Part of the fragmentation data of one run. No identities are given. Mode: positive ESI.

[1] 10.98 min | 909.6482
<productMz>909.6478 133.0862</productMz>
<h>1.00 0.02</h>

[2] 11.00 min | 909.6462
<productMz>909.6450 133.0858</productMz>
<h>1.00 0.03</h>

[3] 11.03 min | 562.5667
<productMz>562.5670 283.2835 282.2838 281.2967</productMz>
<h>1.00 0.05 0.30 0.57</h>

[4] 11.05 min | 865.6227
<productMz>865.6207 133.0865</productMz>
<h>1.00 0.03</h>

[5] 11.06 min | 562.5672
<productMz>562.5661 283.2820 282.2841 281.2961</productMz>
<h>1.00 0.09 0.22 0.56</h>

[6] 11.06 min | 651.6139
<productMz>651.6135 649.5292 593.5819 592.5790 574.4401 573.4311 563.5410 371.3482 370.3452 353.3179 311.3049 283.2796 282.2805</productMz>
<h>0.25 0.05 0.07 0.21 0.07 0.20 0.06 0.05 0.40 0.07 0.12 0.19 1.00</h>

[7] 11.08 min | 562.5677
<productMz>562.5665 324.3422 283.2872 282.2816 281.2961</productMz>
<h>1.00 0.03 0.09 0.30 0.56</h>

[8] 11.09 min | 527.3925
<productMz>527.3924 469.3893</productMz>
<h>1.00 0.06</h>

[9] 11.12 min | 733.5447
<productMz>733.5444 731.5281</productMz>
<h>1.00 0.04</h>

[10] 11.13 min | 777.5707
<productMz>777.5701 775.5558</productMz>
<h>1.00 0.03</h>

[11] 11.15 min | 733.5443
<productMz>733.5448 731.5244 595.4733 184.0733 133.0896</productMz>
<h>1.00 0.02 0.01 0.01 0.01</h>

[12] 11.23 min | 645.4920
<productMz>645.4921 643.4745</productMz>
<h>1.00 0.11</h>

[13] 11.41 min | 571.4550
<productMz>571.4540 569.4387 280.2603 264.2693 252.2718</productMz>
<h>1.00 0.14 0.07 0.13 0.04</h>

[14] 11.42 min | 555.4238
<productMz>555.4235 298.2748 281.2676 280.2650 268.2640 263.2395 262.2560 250.2529 238.2523</productMz>
<h>1.00 0.03 0.06 0.11 0.03 0.02 0.05 0.07 0.02</h>

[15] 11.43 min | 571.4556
<productMz>571.4533 569.4398 282.2763 280.2664 265.2735 264.2695 263.2430 262.2545 252.2662 236.2351</productMz>
<h>1.00 0.19 0.08 0.12 0.06 0.16 0.05 0.05 0.05 0.05</h>

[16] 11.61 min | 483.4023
<productMz>483.4017 481.3882 480.5493 441.2934</productMz>
<h>1.00 0.23 0.06 0.09</h>

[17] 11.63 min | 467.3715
<productMz>467.3713 466.5348</productMz>
<h>1.00 0.03</h>

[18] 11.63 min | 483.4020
<productMz>483.4022 481.3884 480.5523</productMz>
<h>1.00 0.17 0.06</h>

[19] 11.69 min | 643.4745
<productMz>643.4766 640.5912 283.2613</productMz>
<h>1.00 0.05 0.21</h>

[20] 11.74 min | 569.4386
<productMz>569.4375 383.3322 199.1713</productMz>
<h>1.00 0.19 0.05</h>

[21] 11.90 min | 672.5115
<productMz>672.5097 671.5059</productMz>
<h>0.45 1.00</h>

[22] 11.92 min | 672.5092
<productMz>672.5089 670.4706</productMz>
<h>1.00 0.10</h>

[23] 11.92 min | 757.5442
<productMz>757.5446 228.1996 184.0735</productMz>
<h>1.00 0.07 0.05</h>

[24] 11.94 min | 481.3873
<productMz>481.3867 480.5482</productMz>
<h>1.00 0.04</h>

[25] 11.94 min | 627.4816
<productMz>627.4813 321.3281 321.1479</productMz>
<h>1.00 0.07 0.05</h>

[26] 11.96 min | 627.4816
<productMz>627.4825 625.4307 321.3276 283.2567 199.1666</productMz>
<h>1.00 0.03 0.06 0.03 0.03</h>

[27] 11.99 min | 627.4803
<productMz>627.4802 625.4520 321.3266</productMz>
<h>1.00 0.04 0.03</h>

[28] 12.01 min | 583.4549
<productMz>583.4549 581.4353 282.2805</productMz>
<h>1.00 0.04 0.04</h>

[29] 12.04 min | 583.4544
<productMz>583.4557 282.2793</productMz>
<h>1.00 0.03</h>

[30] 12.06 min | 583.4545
<productMz>583.4548 282.2793</productMz>
<h>1.00 0.02</h>

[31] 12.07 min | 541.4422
<productMz>541.4432 539.4252</productMz>
<h>1.00 0.12</h>

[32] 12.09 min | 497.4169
<productMz>497.4183 495.5685 494.5650 354.3378 250.2530</productMz>
<h>1.00 0.33 0.43 0.05 0.05</h>

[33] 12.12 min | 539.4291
<productMz>539.4279</productMz>
<h>1.00</h>

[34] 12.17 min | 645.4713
<productMz>645.4696 643.5089 642.4990</productMz>
<h>1.00 0.11 0.05</h>

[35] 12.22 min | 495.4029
<productMz>495.4024 270.3169</productMz>
<h>1.00 0.03</h>

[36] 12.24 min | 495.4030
<productMz>495.5693 495.4021 494.5667</productMz>
<h>0.11 1.00 0.26</h>

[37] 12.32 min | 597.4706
<productMz>597.4700 595.4493 227.2009</productMz>
<h>1.00 0.04 0.05</h>

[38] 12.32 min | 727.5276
<productMz>728.0094 727.5302</productMz>
<h>0.10 1.00</h>

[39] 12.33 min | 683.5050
<productMz>683.5071 681.5605</productMz>
<h>1.00 0.07</h>

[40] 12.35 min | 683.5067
<productMz>683.5062 681.5595 681.5049</productMz>
<h>1.00 0.05 0.02</h>

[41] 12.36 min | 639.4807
<productMz>639.4815 637.5372 636.5887 636.5142 311.2947 310.2844 309.2790 284.2689 283.2622 281.2459</productMz>
<h>1.00 0.41 0.13 0.05 0.06 0.12 0.27 0.08 0.46 0.05</h>

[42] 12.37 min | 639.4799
<productMz>639.4805 637.5372 636.5934 311.2960 310.2842 309.2814 285.2710 284.2690 283.2629</productMz>
<h>1.00 0.26 0.05 0.08 0.05 0.07 0.03 0.07 0.27</h>

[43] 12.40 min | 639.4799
<productMz>639.4800 637.5377 636.5969 636.5264 310.2805 309.2804 284.2677 283.2646</productMz>
<h>1.00 0.29 0.04 0.03 0.03 0.11 0.08 0.13</h>

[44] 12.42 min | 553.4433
<productMz>553.4429 551.6221 142.9399</productMz>
<h>1.00 0.04 0.21</h>

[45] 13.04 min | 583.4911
<productMz>583.4912 581.4764</productMz>
<h>1.00 0.28</h>

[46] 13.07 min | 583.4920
<productMz>583.4919 581.4746</productMz>
<h>1.00 0.12</h>

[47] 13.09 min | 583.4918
<productMz>583.4922 581.4782</productMz>
<h>1.00 0.03</h>

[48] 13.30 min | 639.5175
<productMz>639.5175 312.3001 311.2943 284.2677 283.2637</productMz>
<h>1.00 0.05 0.18 0.05 0.18</h>

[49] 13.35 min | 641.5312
<productMz>641.5305 639.5162 638.6046 311.2913 283.2623</productMz>
<h>1.00 0.43 0.04 0.10 0.07</h>

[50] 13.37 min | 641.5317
<productMz>641.5311 639.5154 638.6124 311.2965 283.2610</productMz>
<h>1.00 0.11 0.02 0.04 0.03</h>

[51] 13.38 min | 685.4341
<productMz>685.4343 307.2596</productMz>
<h>1.00 0.06</h>

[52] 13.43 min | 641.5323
<productMz>641.5319 639.6128 639.5076 638.6126 312.2964 311.2940 284.2695 283.2619</productMz>
<h>1.00 0.02 0.01 0.02 0.01 0.04 0.02 0.06</h>

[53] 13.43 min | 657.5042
<productMz>657.5063 281.2459</productMz>
<h>1.00 0.06</h>

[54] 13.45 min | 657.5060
<productMz>657.5070 655.5352 654.5403</productMz>
<h>1.00 0.04 0.04</h>

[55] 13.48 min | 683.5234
<productMz>683.5209 311.2955</productMz>
<h>1.00 0.05</h>

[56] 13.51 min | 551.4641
<productMz>551.4616 550.6265</productMz>
<h>1.00 0.05</h>

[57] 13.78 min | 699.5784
<productMz>699.5784</productMz>
<h>1.00</h>

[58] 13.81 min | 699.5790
<productMz>699.5789 698.5979</productMz>
<h>1.00 0.02</h>

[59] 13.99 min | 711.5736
<productMz>711.5743 709.5835</productMz>
<h>1.00 0.05</h>

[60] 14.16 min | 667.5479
<productMz>667.5469 603.5445 312.2994 311.2915 309.2823 283.2630 226.9520</productMz>
<h>1.00 0.04 0.05 0.08 0.04 0.06 0.06</h>

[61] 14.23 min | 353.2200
<productMz>231.1430 230.1404 213.1126 189.1146 148.0867 124.0864</productMz>
<h>0.20 1.00 0.05 0.05 0.54 0.20</h>

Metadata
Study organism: Homo sapiens
Acquired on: maXis
This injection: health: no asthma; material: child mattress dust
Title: Mattress Dust
